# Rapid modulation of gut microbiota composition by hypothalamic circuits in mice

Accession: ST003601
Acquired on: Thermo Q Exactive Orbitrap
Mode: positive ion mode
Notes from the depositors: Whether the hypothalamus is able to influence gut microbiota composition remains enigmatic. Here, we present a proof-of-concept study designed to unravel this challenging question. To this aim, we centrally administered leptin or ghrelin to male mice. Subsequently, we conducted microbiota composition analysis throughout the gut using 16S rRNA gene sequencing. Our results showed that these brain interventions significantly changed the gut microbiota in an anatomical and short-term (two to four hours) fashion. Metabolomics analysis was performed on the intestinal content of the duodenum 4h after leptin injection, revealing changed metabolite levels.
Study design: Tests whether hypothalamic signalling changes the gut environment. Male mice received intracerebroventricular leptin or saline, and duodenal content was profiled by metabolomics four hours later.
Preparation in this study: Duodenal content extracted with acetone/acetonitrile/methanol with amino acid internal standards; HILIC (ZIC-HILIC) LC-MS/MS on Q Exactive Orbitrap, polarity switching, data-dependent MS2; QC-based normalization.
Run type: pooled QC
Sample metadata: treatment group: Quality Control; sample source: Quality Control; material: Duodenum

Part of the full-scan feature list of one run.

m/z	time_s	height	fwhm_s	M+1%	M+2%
343.1969	181	3.9e5	16	17	-
416.2271	181	2.3e5	39	-	-
317.1888	181	2.0e5	19	-	-
147.0762	181	2.0e5	16	-	-
312.3618	181	1.7e5	10	-	-
138.0660	181	1.5e5	16	-	-
458.2600	181	1.1e5	26	-	-
264.0533	181	1.1e5	16	-	-
263.0692	181	1.0e5	16	-	-
460.2191	181	8.9e4	13	-	-
243.1333	181	8.7e4	20	-	-
448.2169	181	5.8e4	26	-	-
112.0505	181	5.8e4	82	-	-
108.0807	181	5.6e4	29	-	-
357.3550	181	5.5e4	98	-	-
362.1736	181	5.2e4	13	-	-
199.1804	181	4.8e4	66	-	-
136.1121	181	4.6e4	128	-	-
569.3648	181	4.6e4	16	-	-
360.3618	184	1.6e6	13	-	-
208.0602	184	6.4e5	10	-	-
137.0457	184	5.7e5	108	-	-
286.1757	184	2.5e5	29	-	-
126.0548	184	1.8e5	16	-	-
375.1291	184	1.8e5	23	-	-
444.2444	184	1.6e5	16	-	-
71.0604	184	4.3e4	66	-	-
125.0709	184	4.1e4	52	-	-
83.0626	187	1.2e6	19	-	-
134.0953	187	7.0e5	13	-	-
318.3152	187	5.6e5	13	-	-
83.0813	187	4.6e5	19	-	-
92.0566	187	4.4e5	10	-	-
114.1267	187	9.2e4	16	-	-
780.2676	187	7.9e4	26	-	-
167.0894	187	5.2e4	95	-	-
184.9854	187	5.0e4	32	-	-
144.1747	187	4.9e4	16	-	-
97.0396	187	4.1e4	39	-	-
276.2682	190	1.3e6	13	-	-
76.0735	190	1.1e6	10	-	-
83.0629	190	9.4e5	13	-	-
91.0519	190	8.0e5	16	-	-
290.2841	190	7.8e5	10	-	-
212.2369	190	3.0e5	10	-	-
91.0505	190	2.8e5	13	-	-
83.0653	190	1.3e5	13	-	-
616.3295	190	9.3e4	16	-	-
157.0970	190	9.2e4	29	-	-
92.0368	190	5.6e4	144	-	-
514.2828	193	1.3e6	26	32	-
375.1869	193	6.9e5	16	-	-
496.3087	193	5.3e5	29	27	-
371.2282	193	3.4e5	39	-	-
303.1699	193	2.9e5	10	-	-
288.1549	193	1.5e5	19	-	-
208.1541	193	1.1e5	55	-	-
174.1237	193	6.4e4	16	-	-
537.2985	193	5.4e4	26	-	-
143.0814	193	5.3e4	39	-	-
496.2720	197	1.2e6	29	27	-
61.0273	197	1.1e6	10	-	-
298.3462	197	4.8e5	19	-	-
61.0376	197	4.0e5	19	-	-
240.1956	197	2.0e5	13	-	-
240.0685	197	1.5e5	13	-	-
212.1390	197	6.5e4	42	-	-
103.0631	200	4.0e5	13	-	-
574.3148	200	3.4e5	13	-	-
304.1498	200	2.5e5	26	-	-
527.3684	200	1.2e5	16	-	-
152.0705	200	1.2e5	26	-	-
252.1590	200	8.1e4	23	-	-
242.1384	200	5.7e4	16	-	-
78.0661	200	4.9e4	13	-	-
124.0869	200	4.9e4	36	-	-
515.3145	203	1.7e6	16	25	-
560.3363	203	3.5e5	16	30	-
529.2938	203	3.1e5	36	-	-
480.2774	203	2.6e5	16	-	-
510.3437	203	1.6e5	10	-	-
201.0867	203	9.8e4	13	-	-
144.1018	203	4.7e4	16	-	-
320.1269	206	7.2e5	13	-	-
498.2900	206	2.3e5	16	-	-
428.3518	206	1.5e5	13	-	-
210.1486	206	1.4e5	16	-	-
171.1207	206	1.3e5	16	-	-
256.2994	206	1.1e5	16	-	-
401.2026	206	1.0e5	13	-	-
517.2921	206	8.0e4	20	-	-
151.0613	210	1.6e6	39	6	-
368.3518	210	1.5e6	13	27	-
240.0356	210	1.1e6	13	7	8
100.0756	210	9.5e5	23	-	-
74.0964	210	8.9e5	92	-	-
190.0708	210	8.8e5	13	-	-
486.2330	210	7.3e5	13	23	-
370.3675	210	6.7e5	13	-	-
283.1033	210	5.9e5	13	-	-
357.2126	210	4.1e5	20	-	-
130.0498	210	3.3e5	17	-	-
714.5058	210	2.7e5	23	38	-
168.0654	210	2.6e5	43	-	-
176.0375	210	2.6e5	17	-	-
742.5373	210	1.7e5	26	50	16
698.3530	210	1.6e5	32	-	-
397.2438	210	1.5e5	20	-	-
134.0269	210	1.4e5	17	-	-
364.1863	210	1.4e5	13	-	-
113.0708	210	1.2e5	20	-	-
208.0637	210	1.2e5	13	-	-
387.1691	210	1.2e5	13	-	-
207.1854	210	1.1e5	13	-	-
147.0763	210	1.1e5	13	-	-
227.1023	210	1.1e5	49	-	-
447.2269	210	1.1e5	33	-	-
361.1535	210	9.8e4	13	-	-
431.2494	210	8.4e4	13	-	-
382.3309	210	8.1e4	13	-	-
150.0549	210	7.1e4	43	-	-
354.3362	210	6.6e4	141	-	-
239.1131	210	6.0e4	13	-	-
171.0763	210	5.2e4	26	-	-
738.5057	210	4.2e4	20	-	-
112.0756	210	4.1e4	43	-	-
272.1236	213	4.6e5	13	-	-
232.1805	213	4.3e5	20	18	-
104.0528	213	4.1e5	13	-	-
320.2944	213	3.9e5	13	19	-
60.0447	213	3.9e5	20	-	-
340.3206	213	3.6e5	13	-	-
256.2631	213	3.2e5	13	-	-
126.0661	213	2.7e5	17	-	-
148.0603	213	2.6e5	13	-	-
240.1591	213	2.4e5	13	-	-
364.3202	213	2.0e5	13	-	-
413.2389	213	1.3e5	17	-	-
367.2375	213	1.2e5	13	-	-
395.1666	213	1.2e5	17	-	-
302.1705	213	9.6e4	23	-	-
716.5210	213	9.6e4	30	46	-
244.1288	213	9.1e4	17	-	-
373.2077	213	8.3e4	20	-	-
257.1492	213	8.3e4	17	-	-
656.3968	213	6.7e4	13	-	-
345.1763	213	6.6e4	13	-	-
162.1276	213	5.8e4	17	-	-
263.0692	213	4.9e4	13	-	-
359.1920	213	4.0e4	43	-	-
180.1381	216	5.8e5	20	12	-
83.0577	216	4.5e5	17	-	-
486.2915	216	1.3e5	23	22	-
240.1227	216	1.3e5	17	-	-
314.3047	216	1.2e5	13	-	-
353.0830	220	1.3e6	17	13	8
152.0496	220	9.3e5	10	-	-
228.2320	220	5.0e5	13	-	-
140.0705	220	3.8e5	17	-	-
454.2656	220	3.4e5	20	23	-
343.1970	220	3.3e5	17	-	-
331.1607	220	1.7e5	20	-	-
393.1511	220	1.3e5	13	-	-
358.3309	220	1.3e5	23	-	-
148.0485	220	1.0e5	20	-	-
286.1394	220	9.8e4	20	-	-
193.1698	220	9.6e4	20	-	-
399.2233	220	7.9e4	20	-	-
759.4348	220	7.6e4	17	-	-
106.0525	220	7.6e4	43	-	-
272.1127	220	6.3e4	17	-	-
372.2317	220	6.1e4	42	-	-
100.0392	220	5.9e4	285	-	-
488.2169	220	5.7e4	13	-	-
348.1873	220	5.6e4	13	-	-
108.0574	220	4.8e4	242	-	-
276.1009	220	4.7e4	26	-	-
95.0632	220	4.4e4	46	-	-
290.1231	220	4.0e4	13	-	-
428.3882	223	1.5e6	17	31	-
234.0791	223	6.3e5	16	-	-
115.0501	223	5.2e5	13	-	-
426.3725	223	4.8e5	16	29	-
647.3385	223	4.4e5	16	35	-
257.1128	223	4.1e5	13	-	-
154.1225	223	2.7e5	16	-	-
718.5372	223	2.5e5	39	47	18
131.0161	223	2.1e5	16	-	-
442.3675	223	1.9e5	13	-	-
387.2232	223	1.6e5	26	-	-
149.0421	223	1.3e5	10	-	-
103.9551	223	1.1e5	46	-	-
154.0609	223	8.2e4	16	-	-
154.0455	223	6.9e4	13	-	-
476.2168	223	6.6e4	13	-	-
512.2671	223	6.3e4	30	-	-
514.3224	223	5.8e4	30	-	-
427.2549	223	5.6e4	26	-	-
149.0399	223	5.0e4	16	-	-
189.0691	223	4.8e4	16	-	-
